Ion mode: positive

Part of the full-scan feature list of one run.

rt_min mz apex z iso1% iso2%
16.94 553.539 2.8e1 - - -
16.94 508.488 2.7e1 - - -
16.94 639.658 2.5e1 - - -
16.94 670.618 2.4e1 - - -
16.94 523.500 2.1e1 - - -
16.94 401.939 2.0e1 - - -
16.94 482.466 2.0e1 - - -
16.94 705.736 1.7e1 - - -
16.95 652.670 4.9e1 - - -
16.95 662.665 4.7e1 - - -
16.95 644.612 4.3e1 - - -
16.95 559.494 2.3e1 - - -
16.95 217.106 2.2e1 - - -
16.95 537.914 1.9e1 - - -
16.95 667.594 1.6e1 - - -
16.95 610.618 5.4e1 - - -
16.95 617.559 3.1e1 - - -
16.95 613.541 3.1e1 - - -
16.95 633.605 3.0e1 - - -
16.95 708.723 2.3e1 - - -
16.95 680.720 2.2e1 - - -
16.95 543.466 1.7e1 - - -
16.96 663.661 3.6e1 - - -
16.96 716.711 2.9e1 - - -
16.96 615.551 2.5e1 - - -
16.96 741.865 1.0e1 - - -
16.97 728.714 2.1e1 - - -
16.97 508.926 1.4e1 - - -
16.98 360.325 5.2e1 - - -
16.98 341.349 4.3e1 - - -
16.98 666.690 3.5e1 - - -
16.98 599.509 2.6e1 - - -
16.98 494.459 2.0e1 - - -
16.98 359.239 2.0e1 - - -
16.98 442.314 1.9e1 - - -
16.98 689.684 1.9e1 - - -
16.98 598.636 1.8e1 - - -
16.99 678.682 5.4e1 - - -
16.99 698.659 3.7e1 - - -
16.99 284.183 3.4e1 - - -
16.99 587.508 3.3e1 - - -
16.99 621.431 3.2e1 - - -
16.99 226.179 2.9e1 - - -
16.99 533.477 1.9e1 - - -
16.99 619.445 1.8e1 - - -
17.00 193.158 2.5e1 - - -
17.00 821.551 2.2e1 - - -
17.00 673.878 1.2e1 - - -
17.01 649.633 2.8e1 - - -
17.01 175.148 2.4e1 - - -
17.01 355.290 1.4e1 - - -
17.01 622.438 1.8e1 - - -
17.02 621.443 3.5e1 - - -
17.02 362.929 3.1e1 - - -
17.02 532.480 2.5e1 - - -
17.02 569.464 2.0e1 - - -
17.02 112.087 1.2e1 - - -
17.03 644.604 5.0e1 - - -
17.03 601.542 3.6e1 - - -
17.03 414.273 2.7e1 - - -
17.03 513.519 1.5e1 - - -
17.03 927.251 9.6e0 - - -
17.04 690.691 5.1e1 - - -
17.04 572.513 2.3e1 - - -
17.04 613.524 2.1e1 - - -
17.04 149.932 1.1e1 - - -
17.05 631.587 4.4e1 - - -
17.05 658.625 4.4e1 - - -
17.05 647.625 4.0e1 - - -
17.05 645.619 3.2e1 - - -
17.05 551.531 3.2e1 - - -
17.05 583.602 2.7e1 - - -
17.05 714.681 2.6e1 - - -
17.05 393.295 1.8e1 - - -
17.05 519.462 1.6e1 - - -
17.06 688.662 4.4e1 - - -
17.06 565.539 4.1e1 - - -
17.06 628.579 4.1e1 - - -
17.06 567.563 3.8e1 - - -
17.06 629.562 3.7e1 - - -
17.06 665.676 3.4e1 - - -
17.06 700.677 3.3e1 - - -
17.06 556.579 3.3e1 - - -
17.06 659.621 3.1e1 - - -
17.06 304.977 3.0e1 - - -
17.06 643.591 3.0e1 - - -
17.06 766.728 2.0e1 - - -
17.06 523.505 1.9e1 - - -
17.06 217.102 1.9e1 - - -
17.06 518.470 1.8e1 - - -
17.06 710.660 1.8e1 - - -
17.06 545.474 1.7e1 - - -
17.06 841.794 1.3e1 - - -
17.06 638.655 5.1e1 - - -
17.06 540.539 4.6e1 - - -
17.06 553.543 4.4e1 - - -
17.06 663.653 3.9e1 - - -
17.06 611.624 3.6e1 - - -
17.06 514.525 2.6e1 - - -
17.06 657.595 2.5e1 - - -
17.06 500.511 2.1e1 - - -
17.06 634.867 1.4e1 - - -
17.06 821.547 1.3e1 - - -
17.06 185.118 1.0e1 - - -
17.07 765.526 4.9e1 - - -
17.07 595.593 4.8e1 - - -
17.07 651.654 4.7e1 - - -
17.07 597.606 4.5e1 - - -
17.07 549.509 3.7e1 - - -
17.07 539.527 3.3e1 - - -
17.07 670.613 2.8e1 - - -
17.07 599.517 2.8e1 - - -
17.07 598.517 2.4e1 - - -
17.07 197.976 2.2e1 - - -
17.07 583.491 1.7e1 - - -
17.08 524.514 4.9e1 - - -
17.08 512.523 4.3e1 - - -
17.08 510.495 3.9e1 - - -
17.08 575.526 3.7e1 - - -
17.08 696.649 2.9e1 - - -
17.08 566.893 2.5e1 - - -
17.08 509.484 2.0e1 - - -
17.08 497.475 1.8e1 - - -
17.09 647.637 4.5e1 - - -
17.09 686.658 3.9e1 - - -
17.09 706.720 3.8e1 - - -
17.09 573.513 3.2e1 - - -
17.09 498.502 3.1e1 - - -
17.09 571.475 2.4e1 - - -
17.09 680.483 2.3e1 - - -
17.10 548.518 5.0e1 - - -
17.10 614.562 4.5e1 - - -
17.10 1103.738 2.3e1 - - -
17.10 619.444 1.9e1 - - -
17.10 530.459 1.9e1 - - -
17.11 694.500 5.5e1 - - -
17.11 623.625 5.0e1 - - -
17.11 672.634 4.7e1 - - -
17.11 534.499 4.7e1 - - -
17.11 215.122 3.8e1 - - -
17.11 304.973 3.5e1 - - -
17.11 601.549 3.2e1 - - -
17.11 705.727 3.0e1 - - -
17.11 766.540 2.2e1 - - -
17.11 236.979 2.1e1 - - -
17.11 511.490 1.6e1 - - -
17.12 678.690 5.0e1 - - -
17.12 708.726 3.0e1 - - -
17.12 584.608 3.0e1 - - -
17.12 506.468 2.9e1 - - -
17.12 585.507 2.6e1 - - -
17.12 326.877 2.3e1 - - -
17.12 102.090 2.2e1 - - -
17.12 571.586 1.5e1 - - -
17.12 633.608 4.9e1 - - -
17.12 556.578 3.9e1 - - -
17.12 544.479 2.5e1 - - -
17.12 681.711 2.4e1 - - -
17.12 1104.756 2.1e1 - - -
17.12 515.346 1.9e1 - - -
17.13 579.557 4.8e1 - - -
17.13 510.501 3.9e1 - - -
17.13 695.497 3.5e1 - - -
17.13 687.648 3.5e1 - - -
17.13 629.571 3.5e1 - - -
17.13 494.462 2.7e1 - - -
17.13 748.759 2.5e1 - - -
17.13 217.104 2.2e1 - - -
17.13 719.709 2.1e1 - - -
17.13 741.878 1.9e1 - - -
17.13 259.151 1.8e1 - - -
17.14 600.538 5.0e1 - - -
17.14 526.535 4.8e1 - - -
17.14 859.607 4.1e1 - - -
17.14 714.670 3.2e1 - - -
17.14 182.187 3.1e1 - - -
17.14 657.617 2.7e1 - - -
17.14 525.508 2.5e1 - - -
17.14 514.532 2.3e1 - - -
17.14 186.149 2.1e1 - - -
17.14 707.717 1.9e1 - - -
17.14 611.517 1.8e1 - - -
17.15 540.554 5.4e1 - - -
17.15 688.673 5.2e1 - - -
17.15 589.541 4.6e1 - - -
17.15 684.201 4.2e1 - - -
17.15 631.600 4.0e1 - - -
17.15 215.127 3.6e1 - - -
17.15 685.207 3.5e1 - - -
17.15 561.510 3.2e1 - - -
17.15 742.716 2.6e1 - - -
17.15 471.335 2.0e1 - - -
17.15 654.692 1.6e1 - - -
17.15 719.539 1.4e1 - - -
17.16 603.555 5.4e1 - - -
17.16 591.556 5.3e1 - - -
17.16 537.515 4.1e1 - - -
17.16 583.591 4.0e1 - - -
17.16 539.535 3.9e1 - - -
17.16 684.640 3.7e1 - - -
